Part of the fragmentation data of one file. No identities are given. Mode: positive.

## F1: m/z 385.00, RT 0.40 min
Peak m/z|Abundance
167.9856|7
183.0162|7
184.9908|22
200.9823|27
267.0338|100
285.0502|16
367.1430|10

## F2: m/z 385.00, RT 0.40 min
Peak m/z|Abundance
168.0029|7
183.0040|6
185.0347|22
201.0525|26
267.0707|100
285.0864|16
367.1862|8

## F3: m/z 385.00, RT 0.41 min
Peak m/z|Abundance
168.0175|7
183.0381|7
185.0392|22
201.0039|26
267.0633|100
285.0735|16
367.1704|9

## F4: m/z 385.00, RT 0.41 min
Peak m/z|Abundance
168.0224|6
183.0196|7
185.0131|21
200.9986|25
267.0445|100
285.0953|17
367.1841|9

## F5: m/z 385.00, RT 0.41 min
Peak m/z|Abundance
168.0182|6
183.0400|7
185.0204|23
200.9961|26
267.0386|100
285.0735|16
367.1451|9

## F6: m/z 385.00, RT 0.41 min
Peak m/z|Abundance
168.0190|7
183.0031|6
185.0219|21
201.0010|25
267.0378|100
285.0833|16
367.1905|9

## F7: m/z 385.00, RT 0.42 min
Peak m/z|Abundance
168.0067|7
182.9976|8
185.0186|23
201.0004|27
267.0441|100
285.0705|16
367.1314|8

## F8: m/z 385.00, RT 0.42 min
Peak m/z|Abundance
168.0270|7
183.0468|7
185.0309|23
201.0237|26
267.0566|100
285.0925|15
367.1721|9

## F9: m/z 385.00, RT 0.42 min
Peak m/z|Abundance
168.0323|7
183.0259|8
185.0353|23
201.0144|26
267.0739|100
285.0803|16
367.1819|9

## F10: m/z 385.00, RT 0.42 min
Peak m/z|Abundance
167.9897|6
183.0040|7
185.0262|25
200.9834|28
267.0552|100
285.0726|16
367.1317|9

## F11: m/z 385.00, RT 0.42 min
Peak m/z|Abundance
167.9866|7
183.0125|7
185.0024|23
200.9935|26
267.0445|100
285.0614|16
367.1539|9

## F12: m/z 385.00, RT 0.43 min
Peak m/z|Abundance
168.0585|7
183.0397|7
185.0378|22
201.0269|27
267.0703|100
285.1039|17
367.1704|8

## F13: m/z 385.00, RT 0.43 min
Peak m/z|Abundance
167.9890|7
183.0289|6
185.0242|22
200.9949|27
267.0542|100
285.0927|17
367.1721|9

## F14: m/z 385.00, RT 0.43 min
Peak m/z|Abundance
167.9978|8
183.0069|8
185.0181|23
201.0361|28
267.0485|100
285.1012|18
367.1560|9

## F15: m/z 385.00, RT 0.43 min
Peak m/z|Abundance
168.0209|8
183.0353|7
185.0409|20
201.0023|25
267.0657|100
285.1042|17
367.1906|9

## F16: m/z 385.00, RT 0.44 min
Peak m/z|Abundance
168.0256|6
183.0367|7
185.0350|22
200.9997|28
267.0533|100
285.1109|16
367.1833|9

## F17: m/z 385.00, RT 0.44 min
Peak m/z|Abundance
168.0207|7
183.0423|6
185.0291|22
201.0459|25
267.0684|100
285.0858|17
367.2043|10

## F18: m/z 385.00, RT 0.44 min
Peak m/z|Abundance
167.9998|7
183.0085|7
185.0377|22
200.9817|27
267.0265|100
285.0810|17
367.1555|9

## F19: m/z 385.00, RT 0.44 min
Peak m/z|Abundance
167.9766|7
182.9833|7
184.9924|23
200.9754|27
267.0376|100
285.0438|17
367.1248|8

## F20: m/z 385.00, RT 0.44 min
Peak m/z|Abundance
167.9925|6
182.9828|7
185.0128|22
200.9537|26
267.0155|100
285.0632|15
367.1177|9

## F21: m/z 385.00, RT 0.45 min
Peak m/z|Abundance
167.9892|6
183.0204|7
185.0082|20
200.9840|26
267.0328|100
285.0751|16
367.1427|8

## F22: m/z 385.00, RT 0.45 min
Peak m/z|Abundance
168.0329|7
183.0171|7
185.0323|24
200.9996|28
267.0329|100
285.0924|18
367.1516|9

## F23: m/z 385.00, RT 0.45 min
Peak m/z|Abundance
167.9914|7
182.9932|7
185.0009|21
200.9674|27
267.0068|100
285.0483|17
367.1335|8

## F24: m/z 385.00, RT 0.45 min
Peak m/z|Abundance
168.0139|7
183.0167|7
185.0254|20
201.0026|26
267.0697|100
285.0951|16
367.1748|9

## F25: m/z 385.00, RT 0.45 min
Peak m/z|Abundance
168.0059|8
183.0088|7
185.0092|21
201.0091|25
267.0549|100
285.0962|19
367.1174|10

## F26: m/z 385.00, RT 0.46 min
Peak m/z|Abundance
168.0058|7
182.9988|8
185.0349|23
200.9828|27
267.0518|100
285.0741|17
367.1388|9

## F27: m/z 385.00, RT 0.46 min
Peak m/z|Abundance
168.0163|7
183.0339|7
185.0306|23
201.0340|26
267.0689|100
285.1053|15
367.1674|10

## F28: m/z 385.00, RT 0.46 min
Peak m/z|Abundance
167.9690|7
183.0098|7
185.0257|23
200.9898|25
267.0321|100
285.0706|16
367.1219|8

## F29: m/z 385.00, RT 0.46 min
Peak m/z|Abundance
168.0115|8
182.9844|8
184.9790|24
200.9729|26
267.0217|100
285.0634|16
367.1230|8

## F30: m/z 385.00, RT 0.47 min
Peak m/z|Abundance
168.0173|6
182.9895|7
185.0037|23
200.9907|25
267.0360|100
285.0707|16
367.1153|8

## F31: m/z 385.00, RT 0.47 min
Peak m/z|Abundance
168.0346|7
183.0069|6
185.0178|21
200.9982|26
267.0490|100
285.0580|16
367.1542|9

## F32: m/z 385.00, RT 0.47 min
Peak m/z|Abundance
168.0063|7
182.9847|7
184.9948|22
200.9775|25
267.0319|100
285.0812|17
367.1586|9

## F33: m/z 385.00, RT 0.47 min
Peak m/z|Abundance
168.0077|7
183.0082|7
185.0348|22
201.0140|26
267.0556|100
285.0856|15
367.1580|9

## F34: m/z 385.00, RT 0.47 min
Peak m/z|Abundance
168.0501|7
183.0266|7
185.0332|21
201.0267|27
267.0574|100
285.0919|16
367.1855|9

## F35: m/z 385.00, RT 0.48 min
Peak m/z|Abundance
168.0308|7
183.0415|7
185.0507|24
201.0395|27
267.0734|100
285.1139|16
367.1863|8

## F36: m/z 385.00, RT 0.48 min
Peak m/z|Abundance
168.0917|7
183.0437|7
185.0282|23
201.0091|26
267.0674|100
285.0867|17
367.1604|8

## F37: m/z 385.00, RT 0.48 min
Peak m/z|Abundance
168.0331|7
183.0353|7
185.0255|22
201.0299|26
267.0667|100
285.1059|16
367.1760|9

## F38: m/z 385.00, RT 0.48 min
Peak m/z|Abundance
167.9942|7
183.0011|6
185.0080|21
200.9821|26
267.0395|100
285.0630|16
367.1348|8

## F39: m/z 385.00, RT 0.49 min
Peak m/z|Abundance
167.9925|6
183.0166|7
185.0016|21
200.9805|26
267.0269|100
285.0586|17
367.1506|9

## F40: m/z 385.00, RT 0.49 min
Peak m/z|Abundance
168.0052|6
183.0094|8
185.0241|21
201.0052|26
267.0418|100
285.0798|17
367.1433|9

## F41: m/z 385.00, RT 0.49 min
Peak m/z|Abundance
168.0120|6
183.0080|7
185.0138|23
201.0060|27
267.0316|100
285.0592|16
367.1552|10

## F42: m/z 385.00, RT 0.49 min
Peak m/z|Abundance
168.0277|7
183.0454|7
185.0425|22
201.0126|25
267.0648|100
285.0873|15
367.1765|9

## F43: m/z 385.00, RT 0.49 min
Peak m/z|Abundance
168.0267|7
183.0249|8
185.0450|23
201.0140|25
267.0825|100
285.0838|16
367.1851|10

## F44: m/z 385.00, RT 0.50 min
Peak m/z|Abundance
168.0086|7
183.0412|6
185.0443|23
201.0193|25
267.0784|100
285.1054|16
367.1829|9

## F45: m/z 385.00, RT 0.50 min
Peak m/z|Abundance
168.0364|6
183.0149|8
185.0249|22
201.0091|27
267.0681|100
285.0897|17
367.1433|8

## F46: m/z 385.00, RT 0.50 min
Peak m/z|Abundance
168.0229|7
183.0156|7
185.0355|22
200.9937|26
267.0496|100
285.0503|19
367.1545|8

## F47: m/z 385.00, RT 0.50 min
Peak m/z|Abundance
167.9974|7
183.0177|7
185.0172|22
201.0020|25
267.0671|100
285.0724|16
367.1729|9

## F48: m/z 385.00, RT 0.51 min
Peak m/z|Abundance
167.9815|6
182.9881|7
185.0030|20
200.9651|26
267.0389|100
285.0539|17
367.1256|8

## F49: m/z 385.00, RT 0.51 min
Peak m/z|Abundance
167.9968|7
182.9951|6
185.0264|21
201.0072|27
267.0523|100
285.0706|17
367.1281|9

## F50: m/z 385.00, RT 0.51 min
Peak m/z|Abundance
168.0336|6
183.0038|7
185.0168|23
201.0041|26
267.0447|100
285.0522|16
367.1418|8

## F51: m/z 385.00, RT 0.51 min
Peak m/z|Abundance
168.0016|6
183.0239|7
184.9937|22
200.9660|25
267.0322|100
285.0486|17
367.1337|8

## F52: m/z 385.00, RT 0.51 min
Peak m/z|Abundance
167.9885|7
183.0538|7
185.0045|22
201.0005|25
267.0440|100
285.0746|15
367.1244|8

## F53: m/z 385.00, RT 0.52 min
Peak m/z|Abundance
168.0536|7
183.0597|8
185.0169|22
201.0387|25
267.0715|100
285.1002|17
367.1924|8

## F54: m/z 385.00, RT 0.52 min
Peak m/z|Abundance
167.9981|7
183.0329|8
185.0286|23
201.0087|26
267.0928|100
285.1158|16
367.1623|10

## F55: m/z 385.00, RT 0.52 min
Peak m/z|Abundance
168.0148|7
183.0062|7
185.0232|22
201.0005|26
267.0383|100
285.0796|16
367.1396|9

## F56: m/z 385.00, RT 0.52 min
Peak m/z|Abundance
168.0438|7
182.9986|7
185.0311|22
201.0032|25
267.0717|100
285.0900|14
367.1612|9

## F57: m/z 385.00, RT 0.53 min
Peak m/z|Abundance
168.0352|7
183.0217|7
185.0294|22
201.0157|26
267.0411|100
285.1019|16
367.1471|9

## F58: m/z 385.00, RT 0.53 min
Peak m/z|Abundance
167.9954|7
183.0081|8
185.0032|22
200.9972|27
267.0287|100
285.0432|17
367.1681|8

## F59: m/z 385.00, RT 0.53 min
Peak m/z|Abundance
168.0225|6
183.0133|6
185.0385|21
201.0254|24
267.0806|100
285.0897|17
367.1586|9

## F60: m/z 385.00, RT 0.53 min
Peak m/z|Abundance
168.0107|7
183.0072|7
185.0181|20
201.0005|25
267.0693|100
285.0974|15
367.1790|9

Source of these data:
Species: Xenorhabdus nematophila
Instrument: LTQ Velos
Method: LTQ Velos LC-MS/MS
Study: desferrioxamine Xenorhabdus
Keywords: Xenorhabdus, Siderorophore, Desferrioxamine
